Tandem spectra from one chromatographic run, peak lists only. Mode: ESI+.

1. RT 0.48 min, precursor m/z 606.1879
349.106 113
348.104 973
173.075 97
172.072 999
159.028 55
141.019 85
128.046 133
126.078 85

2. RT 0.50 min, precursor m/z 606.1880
350.108 54
349.106 143
348.103 877
217.118 54
173.074 95
172.072 999
159.030 73
141.018 101
128.045 130
126.079 106
113.024 61

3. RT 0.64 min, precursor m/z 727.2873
709.323 67
507.248 101
506.246 339
495.182 60
488.234 63
470.225 79
366.137 79
318.168 203
300.157 189
292.103 379
276.094 59
275.097 171
274.092 999
272.124 58
256.081 229
238.069 66
232.080 90
218.122 143
217.120 980
215.056 97
214.070 132
204.086 323
199.111 64
197.045 447
196.062 139
186.075 86
182.047 78
179.033 150
168.068 136
167.035 364
151.043 103
150.056 83
138.054 227
126.057 221
121.030 114
112.035 101

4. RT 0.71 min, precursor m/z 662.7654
377.201 204
366.138 168
359.196 87
348.108 190
292.102 378
288.155 142
280.132 85
275.096 264
274.092 999
271.150 82
270.145 334
256.081 204
238.074 123
214.071 237
213.124 97
204.088 511
198.053 89
197.044 372
196.058 81
189.124 298
189.088 206
186.076 217
185.044 82
179.035 160
172.058 78
168.043 101
167.035 478
166.081 106
161.090 81
154.052 95
151.039 78
150.054 103
144.066 149
138.054 220
126.054 112
121.028 179

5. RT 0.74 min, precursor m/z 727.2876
506.242 356
488.235 68
417.198 188
400.191 84
399.187 251
389.204 73
371.189 75
366.138 100
318.129 166
300.119 267
293.103 73
292.102 348
290.173 75
275.096 225
274.092 999
256.082 107
232.084 69
215.055 125
214.072 106
204.088 340
201.122 106
199.072 93
197.045 295
196.060 81
189.126 95
186.077 155
184.063 74
182.044 101
179.034 93
172.061 75
167.033 258
166.050 69
151.037 75
138.054 120
126.054 206
121.028 157

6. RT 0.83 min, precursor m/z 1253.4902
1253.485 149
963.394 55
962.391 111
949.337 50
948.328 110
801.338 117
800.339 254
658.237 44
657.231 180
510.249 91
509.243 212
496.182 150
495.181 680
459.160 55
367.140 62
366.138 165
348.103 74
307.169 76
306.166 485
293.106 59
292.103 665
288.156 85
275.095 106
274.092 854
205.089 90
204.087 999
189.087 196
186.076 343
168.065 97
161.092 45
144.066 55
138.055 81
126.055 154

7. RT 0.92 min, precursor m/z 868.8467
790.358 140
789.359 328
622.025 72
604.297 61
603.297 200
574.252 171
573.250 360
556.246 82
555.238 285
537.224 62
369.175 82
366.140 81
318.164 62
293.108 80
292.102 436
275.095 182
274.092 999
256.080 123
238.070 69
232.081 89
217.115 132
215.056 69
214.071 101
204.086 282
199.106 92
197.043 167
196.060 89
186.075 107
179.036 157
172.063 72
171.112 66
168.063 70
167.036 286
138.054 134
126.054 99
121.027 149

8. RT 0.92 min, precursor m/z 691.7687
495.184 56
436.209 67
435.205 147
417.198 106
399.189 82
366.139 77
335.169 65
300.119 138
292.101 232
275.095 125
274.092 999
256.081 60
232.082 118
219.138 139
217.120 156
215.055 99
214.073 102
204.087 250
201.126 129
197.045 279
196.060 100
186.075 180
184.064 53
182.045 51
179.035 106
178.051 49
172.059 45
170.081 44
168.064 85
167.035 238
151.039 78
144.067 55
138.054 78
126.055 153
124.049 46
121.028 150

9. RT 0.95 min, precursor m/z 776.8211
606.315 108
605.311 209
516.264 168
499.254 57
498.254 155
488.273 97
417.195 82
399.186 208
381.176 63
366.141 76
316.151 65
298.139 68
292.103 325
288.161 56
275.095 137
274.091 999
257.083 67
256.082 172
238.069 81
232.085 73
229.121 90
215.055 65
214.071 60
204.085 340
201.124 96
197.046 261
196.067 65
186.077 142
179.035 103
168.065 63
167.035 279
150.061 61
138.054 136
126.055 91
121.028 90
103.041 63

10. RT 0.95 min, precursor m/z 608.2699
559.299 251
445.238 204
444.244 748
331.150 176
327.165 174
325.186 445
325.161 204
292.100 171
274.093 999
232.082 348
230.113 221
217.117 204
215.142 189
215.055 303
214.071 196
204.088 365
199.108 169
197.126 206
197.046 425
186.078 253
185.047 184
179.037 176
178.049 303
172.064 221
168.065 271
167.035 383
166.051 171
150.054 244
144.067 184
140.069 189
138.055 500
127.040 186
126.054 316
116.068 166
101.070 241
84.043 206

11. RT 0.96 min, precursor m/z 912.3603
878.401 63
877.397 124
876.396 265
661.282 138
660.281 223
658.241 43
642.272 98
624.263 55
603.302 54
598.236 44
559.227 41
541.213 42
495.179 64
387.184 56
366.134 64
292.103 363
275.097 93
274.093 999
256.082 103
256.054 52
232.083 47
217.118 68
215.054 60
214.073 72
204.086 193
199.109 41
197.045 131
196.065 65
186.076 119
179.036 75
172.059 57
168.066 48
167.036 159
154.048 50
138.055 120
126.053 50

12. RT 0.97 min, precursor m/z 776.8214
606.315 80
605.312 315
517.269 87
516.266 298
498.257 186
488.266 67
480.249 71
417.196 184
399.182 188
377.205 111
366.137 67
298.140 76
292.103 231
275.096 172
274.092 999
270.146 107
256.085 134
232.082 210
229.120 133
215.053 112
214.070 103
204.086 319
201.123 67
197.045 228
189.123 75
186.075 63
184.060 86
179.035 137
172.061 62
167.035 456
166.050 85
144.066 69
138.054 78
126.055 115
123.044 66
121.030 118

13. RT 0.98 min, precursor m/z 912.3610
878.406 47
877.402 136
876.394 335
662.287 51
661.288 84
660.281 290
642.276 198
632.290 60
624.263 87
606.268 46
604.304 54
603.297 126
559.239 52
495.184 70
472.204 48
369.174 44
366.140 55
293.107 67
292.104 385
275.094 148
274.092 999
268.134 49
256.083 94
238.069 67
217.119 90
215.054 49
204.087 125
197.045 164
196.060 64
186.073 124
181.098 43
179.036 139
168.065 46
167.034 229
144.066 44
138.056 79

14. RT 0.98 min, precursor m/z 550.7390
445.262 99
444.246 116
433.193 112
427.220 122
426.231 266
293.106 145
274.093 551
232.079 175
230.115 210
217.116 136
216.141 213
215.140 999
215.055 103
214.071 163
213.086 95
212.101 169
204.087 345
202.118 186
197.045 369
196.062 103
194.092 122
186.075 318
185.089 122
184.111 184
179.036 153
172.059 167
170.053 101
168.068 233
167.033 190
151.039 196
144.068 229
142.048 103
140.070 237
138.056 204
126.055 357
121.027 460

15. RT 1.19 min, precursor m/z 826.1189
624.037 40
623.029 179
622.027 999
540.010 51
205.100 156
204.086 55
189.074 79
188.071 539

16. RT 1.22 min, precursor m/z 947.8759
789.823 82
732.329 106
732.248 91
731.316 221
713.298 108
702.612 80
695.294 80
603.302 126
516.258 95
495.190 93
449.238 87
369.184 82
307.112 80
293.104 102
292.101 505
276.099 95
275.091 143
274.092 999
274.003 85
256.083 169
246.145 115
217.112 154
204.088 535
198.048 113
197.044 199
186.079 208
179.034 89
168.061 132
167.034 124
155.029 87
150.056 111
143.120 87
138.056 113
126.050 143
121.031 80
85.027 91

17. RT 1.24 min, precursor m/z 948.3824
732.327 98
731.308 173
713.315 133
695.288 115
660.327 94
604.620 108
604.312 119
603.306 171
602.091 87
551.059 105
444.363 89
369.177 110
366.137 260
345.141 98
293.105 122
292.101 505
275.097 353
274.093 999
256.083 262
215.055 143
204.088 173
197.069 147
197.044 381
196.059 101
186.076 152
182.015 84
179.032 122
169.067 168
168.067 164
167.036 395
133.103 89
126.055 140
122.039 84
98.031 108
96.044 103
84.045 91

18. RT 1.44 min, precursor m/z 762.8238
579.332 123
578.319 303
577.318 537
559.299 144
478.247 135
461.245 128
460.238 250
442.219 156
432.250 178
377.195 178
371.190 147
359.186 152
324.137 457
307.111 226
304.039 135
292.103 351
279.117 142
275.090 202
274.091 999
272.156 120
270.146 217
256.082 318
232.082 178
215.055 234
214.070 243
204.087 287
197.046 455
196.062 226
189.119 147
186.075 443
179.035 142
178.049 128
173.099 207
167.034 306
126.057 214
121.029 229

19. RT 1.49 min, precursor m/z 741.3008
535.279 90
534.276 334
498.253 95
435.209 153
417.197 153
327.136 115
326.137 128
325.138 248
324.140 206
316.147 109
309.112 112
308.114 114
307.110 89
306.166 96
293.106 105
292.105 230
275.096 155
274.092 999
270.147 109
256.087 93
229.121 271
215.050 86
214.072 87
208.061 89
204.087 165
197.044 112
189.086 130
186.077 200
179.037 108
175.089 93
174.056 90
167.036 159
144.101 98
126.052 128
121.028 136
100.072 95

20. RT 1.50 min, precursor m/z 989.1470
369.132 70
368.125 245
326.135 75
325.140 237
324.138 999
308.113 63
307.112 405
306.127 41
279.115 107
261.105 86
209.093 51
204.092 46
191.086 81
189.071 89
175.088 253
174.058 100
160.042 67
151.089 82
106.064 62

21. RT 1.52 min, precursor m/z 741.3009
536.278 138
534.272 574
528.301 112
417.192 124
325.138 135
324.137 160
316.153 131
309.117 121
306.167 185
293.112 121
292.101 371
275.098 136
274.093 999
270.146 102
257.077 102
232.082 124
229.118 114
215.056 148
210.087 102
204.086 208
201.118 100
197.048 160
196.063 126
191.077 100
189.085 135
186.078 131
179.034 182
176.090 109
175.085 131
168.065 131
167.032 187
160.043 104
126.055 179
121.027 150
112.040 107
100.075 126

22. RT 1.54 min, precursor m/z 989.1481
368.126 292
326.135 68
325.141 184
324.138 999
309.109 52
308.115 70
307.112 412
306.127 57
279.117 107
278.130 46
261.107 63
209.092 81
191.085 118
189.071 53
175.087 145
174.059 98
160.042 93
151.086 130
147.093 82
106.065 99

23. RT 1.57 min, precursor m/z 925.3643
737.356 85
535.280 209
534.275 664
528.301 109
495.181 249
417.197 145
369.132 85
368.128 331
366.141 162
325.141 305
324.137 999
316.151 92
309.117 83
308.116 141
307.111 540
306.166 97
292.103 322
279.118 187
274.091 714
261.108 94
229.120 85
205.094 107
204.087 399
192.066 141
191.085 222
189.088 166
189.072 96
186.077 189
175.086 339
174.060 176
167.034 86
160.045 98
151.087 160
144.067 80
138.054 92
126.054 103

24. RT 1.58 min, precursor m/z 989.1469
369.127 46
368.126 244
333.092 42
326.138 49
325.139 273
324.137 999
308.115 83
307.111 456
279.117 138
278.132 45
262.092 49
209.091 82
204.089 70
192.064 57
191.086 120
189.068 58
175.087 165
174.058 219
160.044 122
151.087 94
147.090 50
106.065 117

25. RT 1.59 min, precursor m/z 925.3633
737.354 75
657.237 77
535.278 191
534.275 531
516.265 76
498.251 69
495.180 185
417.198 56
399.185 74
369.130 58
368.127 325
366.139 104
326.136 66
325.139 163
324.138 999
309.111 54
308.115 75
307.111 380
306.166 118
292.102 243
279.117 128
274.093 405
229.117 66
209.093 64
204.087 312
191.086 93
189.076 57
186.076 137
175.087 135
174.060 97
168.066 57
167.032 59
160.045 84
151.087 65
126.055 69
106.064 65

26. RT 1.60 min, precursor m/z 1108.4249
949.352 81
657.231 152
536.282 61
535.280 183
534.274 486
516.264 84
496.179 97
495.185 165
459.169 64
417.200 124
369.131 163
368.127 583
366.140 153
325.141 233
324.138 999
316.154 86
307.172 70
307.113 288
306.168 141
292.101 255
279.114 81
275.094 63
274.094 242
219.136 99
209.091 69
204.087 334
186.074 132
175.085 177
174.057 109
168.065 144
167.030 66
160.044 119
138.054 67
134.053 67
126.056 107
106.064 73

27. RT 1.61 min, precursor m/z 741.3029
535.279 91
534.275 365
516.260 53
498.254 85
495.181 62
417.192 99
399.186 109
316.152 86
306.166 101
292.101 291
288.153 64
275.095 111
274.093 999
270.144 57
256.083 121
232.081 90
229.120 153
219.134 90
215.056 72
214.071 93
204.086 219
201.123 85
197.045 269
196.060 64
189.087 196
186.076 143
184.063 47
179.035 141
178.051 55
172.059 57
168.066 76
167.034 320
151.039 55
138.054 85
126.055 81
121.029 126

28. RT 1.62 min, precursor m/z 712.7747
537.193 150
436.209 139
435.205 333
417.198 172
399.183 119
381.175 103
366.139 140
334.111 236
324.134 122
316.103 579
300.122 227
298.092 115
292.103 374
275.096 163
274.092 999
256.083 144
238.071 108
232.083 108
219.133 307
215.052 97
214.071 229
204.088 420
201.122 177
199.069 89
197.044 239
196.062 145
186.076 322
182.047 130
179.034 461
168.065 210
167.035 451
151.041 140
144.063 98
138.054 168
126.054 175
121.027 154

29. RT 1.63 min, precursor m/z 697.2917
495.172 62
449.208 78
446.259 192
428.251 179
366.140 130
334.141 67
333.175 64
329.182 98
316.135 169
292.102 276
275.096 115
274.091 999
256.081 98
247.112 87
238.070 57
232.085 79
228.134 117
219.134 91
215.057 116
214.073 78
204.087 310
201.124 75
197.045 303
196.059 89
186.077 198
185.094 110
184.061 66
182.042 68
179.034 68
178.049 61
172.062 72
167.034 235
166.051 94
138.054 86
126.055 117
121.028 103

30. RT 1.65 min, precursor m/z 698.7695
449.207 171
446.258 122
428.248 65
334.145 76
329.181 85
324.137 85
316.133 143
293.109 105
292.102 304
275.095 111
274.092 999
256.082 160
247.112 155
238.066 77
233.089 54
232.083 76
228.134 115
219.135 150
215.057 125
214.071 158
204.087 408
203.105 84
198.051 60
197.043 271
196.060 88
186.077 182
185.092 83
184.061 54
182.046 66
179.035 182
167.034 304
151.038 80
138.055 106
126.055 125
121.029 132
104.052 69

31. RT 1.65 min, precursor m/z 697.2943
450.208 69
449.201 137
446.261 140
428.251 117
366.138 87
329.183 84
316.135 118
315.167 75
292.102 297
275.095 159
274.091 999
256.082 164
247.110 155
228.135 174
219.133 114
215.056 84
214.069 90
204.087 428
203.104 119
201.123 72
198.049 64
197.044 332
196.061 154
186.078 159
185.093 90
179.033 144
172.062 72
168.039 79
167.033 351
151.039 79
144.067 128
138.056 120
126.055 284
123.042 59
121.028 209
104.052 94

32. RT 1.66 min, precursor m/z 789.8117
631.289 232
628.370 145
627.375 113
611.899 123
544.190 123
411.257 158
388.180 121
368.137 178
366.140 215
344.178 234
326.173 123
325.153 155
324.135 229
316.094 205
312.107 143
292.102 180
275.097 215
274.091 999
256.085 145
232.083 121
227.102 141
214.068 158
204.088 474
197.046 168
186.079 308
180.031 141
179.037 289
169.049 155
168.069 266
167.033 217
162.055 136
151.042 113
148.063 111
138.056 447
126.056 281
121.029 165

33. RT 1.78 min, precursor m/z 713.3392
657.362 270
656.361 505
650.379 100
559.309 160
537.299 61
522.327 127
421.277 72
409.247 87
393.288 70
391.232 60
308.196 148
292.102 208
275.096 135
274.092 999
256.081 157
238.071 66
232.081 132
230.111 86
215.056 102
214.072 132
211.145 324
204.087 441
197.046 290
196.061 148
186.077 308
183.149 259
180.038 60
179.036 155
168.065 117
167.034 373
154.049 63
151.039 63
144.064 174
138.054 225
126.055 304
121.028 230

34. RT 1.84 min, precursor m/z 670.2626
351.120 137
350.116 620
334.092 46
333.091 143
322.122 47
313.101 47
312.102 91
305.094 74
295.072 40
261.106 41
259.096 40
218.028 54
211.072 157
194.045 58
193.053 82
192.048 765
191.085 103
189.072 46
175.060 59
174.055 657
164.052 167
160.043 571
146.059 56
130.065 49
114.001 126
107.069 97
106.065 999
100.077 45

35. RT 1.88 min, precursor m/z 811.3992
752.433 110
751.435 249
733.424 85
650.385 83
638.349 78
537.307 48
522.327 48
495.179 85
409.244 52
308.198 116
292.102 293
276.100 49
275.097 150
274.092 999
256.083 142
232.083 61
215.139 305
215.056 98
214.070 81
211.146 136
205.091 85
204.087 530
197.045 246
196.061 81
187.078 55
186.076 401
183.150 75
182.045 50
179.034 124
168.065 98
167.034 213
151.038 50
144.065 209
138.054 124
126.054 291
121.028 100

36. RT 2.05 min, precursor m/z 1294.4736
866.411 70
865.406 115
847.400 51
516.295 91
499.290 61
498.286 216
481.280 50
480.277 210
463.269 103
462.268 316
352.113 64
351.120 209
350.116 999
337.252 43
191.082 89
162.038 46
161.044 98
160.043 790

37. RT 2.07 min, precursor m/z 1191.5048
1112.549 44
1111.547 79
1032.593 66
1031.590 102
1014.584 59
1013.577 122
517.302 45
516.297 123
500.289 43
499.291 178
498.288 537
482.280 46
481.280 189
480.278 622
464.267 83
463.270 293
462.267 999
337.253 105

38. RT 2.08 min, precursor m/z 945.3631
516.300 44
499.291 64
498.285 168
481.279 102
480.277 267
464.267 52
463.271 242
462.266 518
351.117 59
350.116 543
337.251 100
191.082 84
162.040 45
161.047 86
160.043 999

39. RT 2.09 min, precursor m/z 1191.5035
1112.551 54
1111.545 79
1032.589 79
1031.588 104
1014.582 65
1013.575 112
517.302 51
516.296 180
500.288 48
499.290 176
498.287 679
482.278 91
481.281 308
480.277 932
464.270 79
463.270 280
462.266 999
338.255 47
337.254 163

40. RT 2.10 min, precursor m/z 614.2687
536.232 43
520.262 40
498.286 53
481.281 70
480.275 182
464.268 102
463.269 361
462.266 999
338.257 148
337.252 462
320.246 55
319.242 167
241.194 41
228.145 41
227.180 61
227.144 158
213.166 46
209.133 74
208.063 167
199.146 69
159.116 48
126.023 147

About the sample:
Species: Mus musculus
MS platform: impact
Study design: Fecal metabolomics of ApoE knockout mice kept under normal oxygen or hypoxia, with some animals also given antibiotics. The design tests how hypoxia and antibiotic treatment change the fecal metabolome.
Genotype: ApoE knockout
Material: feces
Study: ApoE-Knockout Mice Hypoxia Antibiotics
